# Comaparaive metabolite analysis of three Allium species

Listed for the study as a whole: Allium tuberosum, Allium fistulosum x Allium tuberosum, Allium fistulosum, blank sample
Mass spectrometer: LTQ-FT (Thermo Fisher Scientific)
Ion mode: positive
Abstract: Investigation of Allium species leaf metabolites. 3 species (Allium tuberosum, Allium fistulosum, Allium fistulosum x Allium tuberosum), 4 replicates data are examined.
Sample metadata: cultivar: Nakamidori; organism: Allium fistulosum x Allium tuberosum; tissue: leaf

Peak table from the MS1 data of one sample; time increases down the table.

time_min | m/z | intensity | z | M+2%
40.64 | 315.089 | 4.9e4 | - | -
40.64 | 376.032 | 3.2e4 | - | -
40.64 | 1143.007 | 2.1e4 | - | -
40.67 | 390.112 | 1.1e5 | - | -
40.70 | 464.130 | 5.8e4 | - | -
40.70 | 613.166 | 2.2e4 | - | -
40.70 | 568.192 | 1.6e4 | - | -
40.73 | 446.254 | 9.2e4 | 1 | -
40.73 | 338.109 | 1.9e4 | - | -
40.76 | 499.281 | 2.8e4 | - | -
40.76 | 516.295 | 2.6e4 | - | -
40.76 | 463.120 | 1.7e4 | - | -
40.79 | 296.609 | 1.1e5 | 2 | -
40.79 | 649.386 | 9.8e4 | 1 | -
40.79 | 442.172 | 7.0e4 | - | -
40.79 | 556.164 | 6.8e4 | - | -
40.79 | 531.275 | 5.9e4 | - | -
40.79 | 794.238 | 5.2e4 | - | -
40.79 | 515.137 | 5.1e4 | - | -
40.79 | 276.096 | 4.3e4 | - | -
40.79 | 299.149 | 3.8e4 | - | -
40.79 | 1017.520 | 3.6e4 | 2 | -
40.79 | 867.374 | 2.9e4 | - | -
40.79 | 729.299 | 2.4e4 | - | -
40.79 | 460.270 | 2.2e4 | - | -
40.79 | 792.225 | 2.0e4 | - | -
40.79 | 416.208 | 1.6e4 | - | -
40.82 | 1023.460 | 5.7e4 | 1 | -
40.82 | 376.031 | 3.3e4 | - | -
40.82 | 540.605 | 2.6e4 | - | -
40.85 | 465.128 | 4.9e4 | - | -
40.88 | 1124.685 | 5.1e4 | - | -
40.88 | 378.029 | 2.8e4 | - | -
40.88 | 515.306 | 2.6e4 | - | -
40.88 | 142.097 | 1.8e4 | - | -
40.91 | 615.248 | 9.9e4 | 1 | -
40.91 | 542.282 | 7.3e4 | 2 | -
40.91 | 353.269 | 6.7e4 | - | -
40.91 | 305.638 | 5.5e4 | - | -
40.91 | 1123.598 | 4.8e4 | 1 | -
40.91 | 1029.639 | 4.8e4 | 1 | -
40.91 | 1067.576 | 2.9e4 | 2 | -
40.91 | 389.104 | 2.0e4 | - | -
40.94 | 390.112 | 1.0e5 | - | -
40.94 | 285.124 | 6.5e4 | - | -
40.94 | 614.240 | 2.9e4 | 1 | -
40.97 | 1495.681 | 2.0e4 | - | -
40.97 | 613.483 | 1.6e4 | - | -
41.00 | 655.391 | 3.8e4 | - | -
41.00 | 757.110 | 1.7e4 | - | -
41.03 | 775.535 | 1.9e4 | - | -
41.06 | 389.116 | 3.3e4 | - | -
41.06 | 810.880 | 2.8e4 | - | -
41.09 | 558.586 | 2.2e4 | - | -
41.12 | 297.082 | 4.0e4 | - | -
41.12 | 1408.791 | 2.8e4 | - | -
41.12 | 264.090 | 2.4e4 | - | -
41.12 | 540.940 | 2.2e4 | - | -
41.12 | 539.621 | 2.1e4 | - | -
41.18 | 376.032 | 3.3e4 | - | -
41.18 | 558.921 | 2.0e4 | - | -
41.18 | 269.813 | 1.7e4 | - | -
41.18 | 380.025 | 1.7e4 | - | -
41.18 | 683.090 | 1.5e4 | - | -
41.22 | 810.380 | 3.8e4 | - | -
41.22 | 489.037 | 2.8e4 | - | -
41.25 | 309.998 | 3.0e4 | - | -
41.25 | 856.259 | 1.8e4 | - | -
41.31 | 465.128 | 5.2e4 | - | -
41.31 | 481.157 | 1.7e4 | - | -
41.34 | 391.109 | 6.1e4 | - | -
41.34 | 881.387 | 3.7e4 | - | -
41.34 | 519.139 | 3.0e4 | - | -
41.34 | 507.272 | 2.4e4 | - | -
41.34 | 318.090 | 2.3e4 | - | -
41.34 | 1102.572 | 1.8e4 | - | -
41.37 | 415.018 | 1.8e4 | - | -
41.40 | 338.109 | 3.0e4 | - | -
41.40 | 382.030 | 2.9e4 | - | -
41.40 | 142.098 | 1.9e4 | - | -
41.42 | 379.039 | 1.1e5 | - | -
41.42 | 810.400 | 1.0e5 | 2 | -
41.42 | 962.799 | 2.2e4 | - | -
41.42 | 593.159 | 1.9e4 | - | -
41.42 | 782.573 | 1.5e4 | - | -
41.45 | 317.090 | 1.1e5 | - | -
41.45 | 599.421 | 9.4e4 | - | -
41.45 | 376.032 | 3.9e4 | - | -
41.45 | 609.240 | 2.3e4 | - | -
41.45 | 578.311 | 1.6e4 | - | -
41.48 | 224.012 | 5.0e4 | - | -
41.48 | 568.429 | 2.1e4 | - | -
41.50 | 378.028 | 2.4e4 | - | -
41.50 | 317.095 | 1.8e4 | - | -
41.50 | 810.842 | 1.7e4 | - | -
41.53 | 532.349 | 2.7e4 | - | -
41.53 | 1056.563 | 2.0e4 | - | -
41.53 | 376.028 | 1.7e4 | - | -
41.56 | 454.286 | 1.9e4 | - | -
41.58 | 537.142 | 2.1e4 | - | -
